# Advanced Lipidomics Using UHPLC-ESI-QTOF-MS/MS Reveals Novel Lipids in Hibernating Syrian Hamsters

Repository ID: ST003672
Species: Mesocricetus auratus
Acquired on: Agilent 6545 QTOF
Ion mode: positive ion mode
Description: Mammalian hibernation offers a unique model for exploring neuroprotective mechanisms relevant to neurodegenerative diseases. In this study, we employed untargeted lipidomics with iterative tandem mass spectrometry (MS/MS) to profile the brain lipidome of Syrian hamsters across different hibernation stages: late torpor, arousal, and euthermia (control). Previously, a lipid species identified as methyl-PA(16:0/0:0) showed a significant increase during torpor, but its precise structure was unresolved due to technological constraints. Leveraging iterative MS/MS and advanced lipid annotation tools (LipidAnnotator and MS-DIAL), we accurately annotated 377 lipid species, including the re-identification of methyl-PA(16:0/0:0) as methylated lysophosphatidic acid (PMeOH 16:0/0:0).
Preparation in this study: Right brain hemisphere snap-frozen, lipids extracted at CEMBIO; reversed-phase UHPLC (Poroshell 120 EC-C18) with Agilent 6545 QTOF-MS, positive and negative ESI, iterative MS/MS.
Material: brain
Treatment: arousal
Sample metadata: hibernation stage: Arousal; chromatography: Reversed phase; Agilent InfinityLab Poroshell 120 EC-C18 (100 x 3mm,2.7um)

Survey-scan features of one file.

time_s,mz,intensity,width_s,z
230,804.505,1.2e3,22,1
231,408.368,3.5e3,117,-
231,656.427,1.9e3,5,-
231,856.561,1.1e3,8,-
231,350.303,9.6e2,4,-
231,810.493,8.8e2,45,-
232,328.321,6.4e3,6,1
232,828.533,2.9e3,18,1
232,532.367,2.7e3,4,-
232,668.389,1.6e3,4,-
232,310.310,1.6e3,6,-
232,539.403,1.0e3,12,-
232,900.521,9.7e2,59,-
232,477.405,9.2e2,4,-
232,522.354,9.1e2,4,-
232,441.332,7.4e2,6,-
233,399.319,1.7e3,157,-
233,828.503,1.5e3,14,1
233,847.515,1.1e3,49,-
233,882.519,9.4e2,36,-
233,787.530,9.0e2,14,-
234,488.311,3.7e3,5,1
234,575.420,2.3e3,5,1
234,510.293,1.8e3,4,-
234,816.534,7.6e2,17,-
235,786.493,8.9e2,22,-
236,830.518,2.3e3,12,-
236,933.531,7.3e2,9,-
236,833.536,7.3e2,14,-
236,892.494,7.2e2,9,-
237,228.195,1.7e3,11,-
237,854.551,1.4e3,48,1
237,852.501,1.1e3,63,1
237,871.515,8.8e2,15,-
238,367.281,2.6e3,4,-
238,866.530,1.0e3,38,-
238,463.315,9.5e2,127,-
238,882.613,8.3e2,4,-
238,383.259,7.5e2,4,-
239,872.559,2.7e3,22,1
239,788.529,1.1e3,9,-
239,592.397,8.8e2,8,-
239,836.538,7.5e2,16,-
239,529.421,7.4e2,15,-
240,808.569,6.2e3,13,1
240,830.550,5.1e3,11,1
240,443.305,3.0e3,9,-
240,601.438,2.9e3,5,1
240,411.246,2.0e3,4,-
240,814.554,1.8e3,12,1
240,714.469,1.6e3,7,-
240,786.524,1.6e3,7,-
240,866.622,1.2e3,6,-
240,427.388,1.1e3,106,-
240,702.535,1.0e3,220,-
240,415.274,9.7e2,36,-
240,601.474,9.5e2,132,-
240,396.346,8.5e2,19,-
240,896.561,8.2e2,47,-
240,587.463,8.1e2,13,-
240,632.441,8.0e2,6,-
240,797.544,7.8e2,9,-
240,430.293,7.5e2,18,-
240,449.394,7.2e2,109,-
241,846.545,4.9e3,14,1
241,616.398,2.5e3,5,-
241,431.392,1.7e3,98,-
241,587.427,1.6e3,6,-
241,364.342,1.2e3,88,-
241,417.336,1.0e3,12,-
241,458.327,9.5e2,13,-
241,829.529,9.4e2,21,-
241,475.338,8.8e2,4,-
241,862.510,7.9e2,16,-
241,840.548,7.2e2,29,-
242,328.321,4.2e3,5,1
242,387.371,1.9e3,4,-
242,297.290,1.7e3,4,-
242,812.507,1.7e3,55,1
242,589.450,1.1e3,8,-
242,850.535,8.9e2,35,-
242,891.576,8.9e2,24,1
243,553.421,3.7e3,5,1
243,399.367,3.1e3,5,-
243,906.568,2.1e3,30,1
243,812.540,2.0e3,12,1
243,386.380,1.5e3,19,-
243,341.314,1.1e3,4,-
243,716.486,1.1e3,5,-
243,811.533,9.5e2,6,-
244,830.519,2.6e3,27,1
244,314.305,1.9e3,4,-
244,788.507,1.4e3,11,-
244,552.402,1.0e3,4,-
245,672.423,1.7e3,5,-
245,826.522,9.1e2,15,-
245,457.409,8.3e2,15,-
246,888.555,1.6e3,25,1
246,456.405,1.5e3,5,-
246,450.378,1.2e3,6,-
247,455.335,3.9e3,5,1
247,864.522,3.5e3,19,1
247,415.342,1.8e3,4,-
247,890.571,1.5e3,27,-
247,886.509,1.2e3,74,1
247,491.403,1.1e3,5,-
247,840.558,8.5e2,15,-
248,848.530,2.6e3,34,1
248,354.337,1.5e3,5,-
248,412.389,1.3e3,5,-
248,578.418,1.0e3,5,-
248,674.442,9.5e2,10,-
248,594.412,9.0e2,4,-
248,341.397,9.0e2,59,-
248,399.357,8.7e2,10,-
248,583.432,7.6e2,10,-
248,659.481,7.3e2,24,-
249,394.352,4.6e3,116,1
249,579.436,3.5e3,6,1
249,428.388,3.3e3,9,-
249,630.413,3.0e3,4,1
249,510.355,2.2e3,4,-
249,846.513,2.0e3,9,-
249,371.163,7.8e2,223,-
249,521.390,7.2e2,28,-
250,728.485,2.6e3,4,-
250,363.288,1.8e3,4,-
251,385.379,2.7e3,90,-
251,870.545,1.7e3,48,1
251,409.372,1.0e3,97,-
251,282.279,7.2e2,11,-
252,172.115,1.4e3,105,-
252,559.431,1.0e3,30,-
252,569.416,9.9e2,8,-
252,608.428,8.8e2,4,-
252,476.395,7.7e2,5,-
252,459.343,7.5e2,6,-
253,536.371,6.2e3,5,1
253,340.393,3.1e3,69,-
253,382.441,2.9e3,40,-
253,397.271,2.3e3,4,-
253,359.316,2.1e3,5,-
253,558.353,1.4e3,5,-
253,519.379,1.0e3,46,-
253,659.510,7.6e2,37,-
254,552.402,2.8e3,5,-
254,365.303,2.5e3,4,-
254,653.473,1.7e3,12,-
254,868.526,8.3e2,30,-
254,480.424,7.9e2,5,-
254,552.366,7.7e2,4,-
255,686.439,3.4e3,5,1
255,525.426,1.5e3,4,-
255,850.578,9.0e2,25,-
255,852.535,8.0e2,52,-
255,716.547,7.6e2,135,-
255,114.110,7.4e2,63,-
256,828.504,1.2e3,13,1
256,512.479,1.0e3,4,-
256,804.506,9.3e2,11,-
257,571.430,1.0e3,51,-
257,213.009,9.4e2,25,-
257,559.395,8.8e2,21,-
257,696.428,8.7e2,4,-
257,603.458,8.3e2,9,-
258,369.384,3.8e3,82,1
258,547.432,2.2e3,6,1
258,578.418,1.7e3,5,-
258,510.356,1.3e3,4,-
258,455.383,1.2e3,6,-
258,654.478,8.9e2,10,-
259,783.663,5.9e3,7,1
259,128.954,5.8e3,348,-
259,806.552,4.6e3,22,1
259,456.368,4.3e3,5,1
259,372.347,3.6e3,6,1
259,573.412,1.9e3,6,1
259,106.966,1.9e3,64,-
259,314.305,1.7e3,5,-
259,511.360,1.5e3,5,-
259,814.556,1.4e3,4,-
259,810.526,1.4e3,28,1
259,532.385,1.1e3,5,-
259,196.181,8.5e2,62,-
259,763.546,8.4e2,8,-
259,615.457,8.2e2,31,-
259,645.494,8.2e2,74,-
259,755.540,8.1e2,19,-
259,426.369,7.4e2,10,-
260,747.591,5.5e3,5,1
260,739.605,5.4e3,9,1
260,788.542,4.5e3,17,1
260,805.540,4.2e3,6,-
260,474.378,2.8e3,6,1
260,463.303,2.7e3,5,-
260,457.285,2.0e3,7,-
260,267.269,2.0e3,5,-
260,816.571,1.5e3,17,1
260,769.573,1.4e3,5,1
260,838.554,1.3e3,5,1
260,529.231,1.2e3,4,-
260,539.286,9.2e2,4,-
260,167.034,9.2e2,4,-
260,898.579,9.1e2,26,-
260,485.283,8.4e2,4,-
260,398.232,8.1e2,125,-
260,113.133,8.1e2,16,-
260,829.538,7.9e2,21,-
260,725.565,7.8e2,21,-
261,397.271,5.9e3,8,1
261,872.562,1.9e3,14,1
261,279.159,1.8e3,6,-
261,782.666,1.7e3,6,-
261,637.475,1.3e3,12,-
261,857.571,1.3e3,18,-
261,104.992,1.2e3,215,-
261,515.407,1.2e3,10,-
261,573.456,1.2e3,23,-
261,383.444,1.1e3,49,-
261,400.342,9.4e2,42,-
261,771.535,7.5e2,35,-
262,395.305,4.7e3,10,-
262,875.582,1.6e3,24,1
262,572.452,1.3e3,106,-
262,182.165,1.2e3,53,-
262,821.516,1.1e3,11,-
262,754.502,8.5e2,4,-
262,741.560,8.3e2,32,-
262,880.567,8.3e2,28,1
262,599.462,7.3e2,24,-
262,739.545,7.1e2,12,-
263,409.321,4.7e3,11,1
263,423.337,4.0e3,12,-
263,481.400,2.0e3,7,-
263,437.352,1.9e3,12,-
263,797.549,1.2e3,14,-
263,399.352,1.0e3,14,-
263,779.537,1.0e3,13,-
263,389.259,7.3e2,52,-
263,782.546,7.2e2,7,-
263,689.514,7.1e2,23,-
264,635.463,2.4e3,8,1
264,383.330,1.9e3,10,-
264,459.394,1.8e3,5,-
264,812.539,1.5e3,17,1
264,836.507,1.4e3,40,-
264,857.535,9.4e2,38,-
264,836.543,9.3e2,24,-
264,626.545,9.3e2,4,-
264,111.044,9.1e2,36,-
264,129.055,7.4e2,34,-
265,429.370,3.5e3,18,-
265,838.523,2.4e3,39,1
265,815.527,2.2e3,18,-
265,407.313,2.0e3,5,-
265,541.421,1.2e3,4,1
265,684.561,1.1e3,56,1
265,396.308,1.1e3,11,-
265,259.190,9.0e2,54,-
265,388.341,8.7e2,26,-
265,822.565,7.9e2,6,-
265,878.517,7.4e2,21,-
266,832.533,4.8e3,13,1
266,393.296,2.3e3,24,-
266,854.517,2.0e3,50,-
266,761.580,1.8e3,8,-
266,781.630,1.3e3,5,-
266,270.315,9.4e2,44,-
266,101.060,9.1e2,37,-
266,208.133,7.7e2,158,-
267,824.546,1.6e3,6,-
267,593.450,1.5e3,5,-
267,439.299,1.5e3,5,-
267,745.584,1.1e3,8,-
267,948.718,8.4e2,26,-
268,856.566,2.4e3,15,-
268,571.461,1.5e3,186,-
268,828.525,7.7e2,17,-
268,904.692,7.6e2,52,-
268,100.113,7.5e2,75,-
269,622.444,1.7e3,4,-
269,463.316,9.4e2,95,-
269,804.523,8.0e2,18,-
269,378.334,7.5e2,6,-
270,856.533,2.1e3,27,-
270,413.266,1.8e3,41,-
270,842.552,1.3e3,35,1
270,848.526,1.0e3,17,-
270,743.567,9.7e2,8,-
270,836.599,9.4e2,42,1
270,758.541,8.4e2,33,-
271,765.547,5.3e3,11,-
271,814.525,4.1e3,20,-
271,417.336,1.4e3,5,-
271,852.594,1.2e3,5,-
271,670.445,1.1e3,4,-
271,543.436,8.3e2,16,-
271,884.526,7.7e2,53,-
272,619.466,1.4e3,5,-
272,112.095,1.4e3,202,-
272,714.434,1.3e3,4,-
272,855.520,8.7e2,69,-
273,824.525,1.8e3,27,-
273,234.185,8.7e2,123,-
273,794.512,8.4e2,11,-
274,567.436,1.6e3,7,1
274,377.330,1.2e3,159,-
274,358.368,1.2e3,42,-
274,842.584,8.3e2,10,-
275,399.325,4.2e3,5,-
275,858.581,2.3e3,12,1
275,400.336,1.3e3,4,-
275,770.529,1.0e3,18,-
275,457.377,7.6e2,5,-
275,822.594,7.5e2,9,-
276,874.579,3.1e3,22,-
276,531.370,2.1e3,4,1
276,766.553,2.1e3,12,-
276,441.334,1.4e3,8,-
276,840.537,1.3e3,43,1
276,810.579,1.2e3,29,-
276,787.530,1.1e3,23,-
276,545.398,1.0e3,4,-
276,772.613,1.0e3,56,1
276,553.423,9.0e2,5,-
276,816.640,8.6e2,53,1
276,876.589,8.0e2,9,-
277,603.451,5.9e3,5,1
277,567.380,1.2e3,4,-
277,767.569,8.6e2,20,-
278,798.528,2.4e3,33,1
278,840.570,1.2e3,32,1
278,800.542,1.1e3,30,-
278,843.552,7.9e2,9,-
278,860.507,7.9e2,33,-
279,816.538,2.9e3,22,1
279,508.457,1.3e3,49,-
279,728.585,1.1e3,53,1
279,842.511,8.8e2,19,-
279,860.666,8.4e2,46,1
279,782.536,7.7e2,16,-
279,858.541,7.3e2,16,-
280,403.362,2.0e3,73,-
280,714.434,1.1e3,5,-
280,461.410,1.1e3,4,-
280,186.912,8.1e2,169,-
281,746.533,3.9e3,11,1
281,786.527,1.8e3,29,-
281,629.468,1.7e3,5,1
281,820.533,1.5e3,23,1
281,826.521,9.5e2,28,-
281,254.139,8.4e2,153,-
281,414.269,7.4e2,33,-
281,854.554,7.3e2,21,-
281,739.546,7.2e2,12,-
282,789.547,1.5e3,5,-
282,163.968,1.0e3,65,-
283,615.487,9.7e2,88,-
284,975.666,2.1e3,4,1
284,523.400,2.1e3,6,1
284,934.640,1.9e3,5,-
284,545.381,9.1e2,6,-
284,825.525,8.5e2,26,-
284,813.542,7.7e2,23,-
286,153.139,3.2e3,318,-
286,838.556,3.0e3,16,1
286,756.554,2.0e3,7,1
286,443.345,1.3e3,101,-
286,171.155,1.0e3,69,-
287,822.560,2.0e3,27,1
287,640.535,1.1e3,49,-
288,367.336,1.7e3,10,1
288,802.522,1.5e3,25,-
288,478.372,1.4e3,32,-
288,848.610,8.5e2,9,-
288,885.546,8.0e2,15,1
288,129.109,7.1e2,85,-
289,752.486,8.5e2,4,-
290,130.159,5.3e3,297,-
290,778.502,1.6e3,14,1
290,739.545,7.8e2,11,-
290,1253.588,7.3e2,4,-
291,816.566,3.1e3,22,1
291,399.349,1.5e3,51,-
291,762.508,1.5e3,10,1
291,440.421,9.3e2,4,-
291,382.369,9.2e2,4,-
292,419.315,4.6e3,40,-
292,384.339,1.4e3,5,-
292,781.556,1.3e3,11,-
292,836.540,1.2e3,29,-
292,529.422,1.1e3,39,-
292,596.509,1.1e3,45,-
292,780.554,9.1e2,7,-
292,723.550,7.9e2,35,-
293,783.570,1.3e3,29,-
293,864.572,1.2e3,15,1
293,756.517,1.1e3,9,-
293,844.567,7.7e2,31,1
293,250.144,7.2e2,179,-
